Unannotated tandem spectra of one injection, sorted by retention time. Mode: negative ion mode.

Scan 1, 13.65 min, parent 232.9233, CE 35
• 214.9109;999
• 232.9230;716

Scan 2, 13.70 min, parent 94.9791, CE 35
• 76.9685;999
• 94.9791;431

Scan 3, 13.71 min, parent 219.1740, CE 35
• 83.0876;11
• 159.9209;11
• 219.1743;999

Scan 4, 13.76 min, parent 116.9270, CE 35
• 60.9916;11
• 73.0280;21
• 90.0082;5
• 99.9243;221
• 116.9270;999

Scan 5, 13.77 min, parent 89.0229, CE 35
• 62.1653;40
• 62.1686;37
• 62.7474;47
• 64.4707;43
• 65.3144;45
• 89.0229;999

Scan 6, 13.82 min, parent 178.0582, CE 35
• 56.9944;536
• 78.9574;493
• 85.0283;533
• 122.9658;779
• 140.9761;999
• 156.9192;992

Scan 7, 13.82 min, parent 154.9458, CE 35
• 76.9685;7
• 94.9792;5
• 136.9475;9
• 154.9457;999

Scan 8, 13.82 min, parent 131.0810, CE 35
• 75.0076;16
• 87.0437;33
• 113.9245;16
• 131.0810;999

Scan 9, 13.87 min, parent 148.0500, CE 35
• 61.2979;855
• 70.0415;835
• 75.4224;999
• 93.8554;943

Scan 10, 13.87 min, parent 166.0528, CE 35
• 79.9558;367
• 80.9636;29
• 166.0528;999

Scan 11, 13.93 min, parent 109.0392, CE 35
• 54.9406;683
• 61.2376;727
• 63.1999;731
• 65.6428;700
• 65.8511;845
• 90.7587;999

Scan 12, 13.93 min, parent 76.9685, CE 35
• 58.9704;6
• 59.9658;9
• 76.9685;999

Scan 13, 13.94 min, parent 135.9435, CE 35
• 72.8819;30
• 109.9404;999
• 135.9435;767

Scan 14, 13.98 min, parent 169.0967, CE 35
• 63.0604;25
• 81.9518;30
• 125.0956;43
• 169.0969;999

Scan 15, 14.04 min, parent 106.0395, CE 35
• 57.0091;15
• 60.0639;14
• 64.0177;68
• 65.0130;121
• 106.0395;999

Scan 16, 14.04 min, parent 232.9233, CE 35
• 212.1666;22
• 214.9112;999
• 232.9234;696

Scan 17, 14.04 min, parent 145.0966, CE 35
• 56.9943;120
• 60.9918;48
• 71.0486;36
• 77.0131;29
• 83.0488;49
• 100.9841;41
• 101.0165;35
• 101.0591;102
• 118.0395;121
• 145.0966;999

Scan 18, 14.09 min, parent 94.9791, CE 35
• 76.9685;999
• 94.9791;448

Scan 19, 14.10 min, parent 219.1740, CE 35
• 78.9575;22
• 112.0564;11
• 219.1741;999

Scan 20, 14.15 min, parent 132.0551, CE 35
• 51.9153;58
• 71.0123;202
• 82.0816;76
• 91.0288;93
• 95.8635;76
• 113.9498;116
• 115.0021;228
• 115.9191;999

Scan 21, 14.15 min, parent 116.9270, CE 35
• 60.9915;9
• 73.0279;22
• 99.9242;198
• 116.9270;999

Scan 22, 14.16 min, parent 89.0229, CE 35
• 56.3836;44
• 57.0948;48
• 61.5206;45
• 67.0712;57
• 67.7507;51
• 73.5006;51
• 75.6820;50
• 86.6144;49
• 89.0228;999

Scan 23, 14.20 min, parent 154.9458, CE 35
• 76.9685;8
• 136.9339;6
• 154.9456;999

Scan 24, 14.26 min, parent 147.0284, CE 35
• 53.9970;292
• 55.9395;282
• 55.9424;325
• 85.0282;582
• 87.0073;559
• 93.8897;356
• 137.9543;382
• 138.8892;418
• 140.0044;475
• 147.0276;999

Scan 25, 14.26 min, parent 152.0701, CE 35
• 75.1053;781
• 75.8729;624
• 152.0705;999

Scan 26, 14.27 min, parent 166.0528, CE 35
• 79.9558;353
• 80.9636;29
• 166.0529;999

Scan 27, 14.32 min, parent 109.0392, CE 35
• 50.6781;511
• 51.6891;528
• 61.5009;647
• 68.0128;999
• 68.1343;621
• 71.2758;553
• 72.9645;655
• 92.8373;570
• 96.2361;771
• 97.4067;556

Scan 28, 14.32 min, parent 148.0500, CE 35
• 57.6258;999
• 60.0111;799
• 63.0824;744
• 76.8928;778

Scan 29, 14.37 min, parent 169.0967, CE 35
• 70.8876;34
• 71.0122;56
• 125.0955;89
• 169.0968;999

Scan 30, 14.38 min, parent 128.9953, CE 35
• 58.9924;721
• 68.9942;584
• 85.0280;69
• 111.9383;27
• 128.9953;999

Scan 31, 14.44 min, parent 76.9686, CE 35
• 58.9704;8
• 59.9658;5
• 76.9685;999

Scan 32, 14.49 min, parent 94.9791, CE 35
• 76.9685;999
• 94.9791;452

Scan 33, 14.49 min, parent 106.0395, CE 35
• 51.9838;12
• 64.0178;93
• 65.0131;136
• 83.8847;18
• 86.9989;16
• 87.0043;15
• 106.0395;999

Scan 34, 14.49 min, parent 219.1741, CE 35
• 169.3719;10
• 216.0642;12
• 219.1742;999

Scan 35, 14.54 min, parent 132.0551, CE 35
• 62.9381;73
• 65.0131;92
• 71.0123;89
• 91.0289;145
• 106.0391;147
• 109.8814;83
• 115.0019;189
• 115.9191;999

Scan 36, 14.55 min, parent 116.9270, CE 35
• 60.9916;9
• 72.9683;6
• 73.0280;24
• 90.0082;5
• 99.9242;225
• 116.9269;999

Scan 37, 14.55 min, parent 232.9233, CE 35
• 214.9109;999
• 232.9231;715

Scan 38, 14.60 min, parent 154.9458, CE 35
• 76.9686;13
• 102.9430;6
• 136.9474;6
• 154.9456;999

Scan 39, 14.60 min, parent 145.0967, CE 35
• 56.9943;96
• 83.0486;69
• 101.0593;91
• 118.0396;120
• 145.0967;999

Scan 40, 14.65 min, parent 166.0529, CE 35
• 79.9558;375
• 80.9637;27
• 166.0528;999

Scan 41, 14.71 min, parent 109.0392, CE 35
• 52.2099;919
• 53.5625;873
• 70.4690;934
• 87.2721;942
• 93.2301;999

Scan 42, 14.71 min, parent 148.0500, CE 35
• 51.9479;528
• 75.9069;733
• 106.0394;999
• 119.9837;800

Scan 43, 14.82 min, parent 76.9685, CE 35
• 58.9705;10
• 59.9657;7
• 76.9685;999

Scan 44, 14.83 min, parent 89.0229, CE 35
• 73.0098;75
• 77.8987;50
• 89.0228;999

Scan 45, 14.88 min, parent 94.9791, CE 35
• 76.9685;999
• 94.9791;438

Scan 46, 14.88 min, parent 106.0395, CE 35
• 54.0550;16
• 64.0178;89
• 65.0130;141
• 68.9329;21
• 88.0017;19
• 96.1138;21
• 106.0395;999

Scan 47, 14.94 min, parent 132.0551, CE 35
• 65.0131;98
• 68.9942;97
• 71.0122;95
• 91.0286;104
• 99.8882;74
• 115.0020;240
• 115.9191;999
• 130.0577;79

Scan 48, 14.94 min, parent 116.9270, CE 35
• 60.9915;12
• 73.0280;23
• 99.9242;207
• 116.9269;999

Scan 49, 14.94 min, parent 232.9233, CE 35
• 214.9106;999
• 232.9229;718

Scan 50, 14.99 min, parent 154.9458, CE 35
• 76.9683;10
• 136.9346;6
• 136.9472;6
• 154.9456;999

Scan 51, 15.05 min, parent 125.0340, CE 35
• 65.9970;285
• 79.9559;440
• 125.0342;999

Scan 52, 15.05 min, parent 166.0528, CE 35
• 79.9558;368
• 80.9636;28
• 166.0528;999

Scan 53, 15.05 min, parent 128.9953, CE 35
• 58.9924;706
• 64.0457;31
• 68.9942;618
• 85.0280;53
• 111.0435;41
• 128.9953;999

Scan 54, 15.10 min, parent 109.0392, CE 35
• 52.8605;431
• 67.0171;571
• 68.0126;852
• 83.0486;999
• 104.2298;581

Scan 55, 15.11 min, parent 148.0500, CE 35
• 54.8349;466
• 59.3286;530
• 94.6325;653
• 103.9540;699
• 121.0276;999

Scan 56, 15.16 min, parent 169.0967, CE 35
• 71.0123;66
• 125.0956;96
• 159.9155;36
• 169.0968;999

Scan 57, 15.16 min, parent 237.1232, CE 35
• 78.9574;23
• 193.1332;128
• 218.9090;30
• 237.1234;999

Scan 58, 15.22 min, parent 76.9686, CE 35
• 58.9704;10
• 59.9658;7
• 76.9685;999

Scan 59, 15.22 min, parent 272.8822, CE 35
• 111.6655;20
• 116.9270;999
• 254.8718;51
• 272.8835;71

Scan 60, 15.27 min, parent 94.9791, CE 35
• 76.9685;999
• 94.9791;450

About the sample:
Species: Mus musculus
Mass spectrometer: Thermo Q Exactive Orbitrap
Preparation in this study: Tissue homogenized in cold 80% methanol, dried, reconstituted in 50% acetonitrile; HILIC (ZIC-pHILIC) on Vanquish UHPLC with Q Exactive, polarity switching, 13C-glucose tracing.
Genotype: Akita (diabetic dam)
Method: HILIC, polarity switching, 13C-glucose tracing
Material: placenta
This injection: chromatography: HILIC; SeQuant ZIC-HILIC (150 x 2.1mm,5um)
Data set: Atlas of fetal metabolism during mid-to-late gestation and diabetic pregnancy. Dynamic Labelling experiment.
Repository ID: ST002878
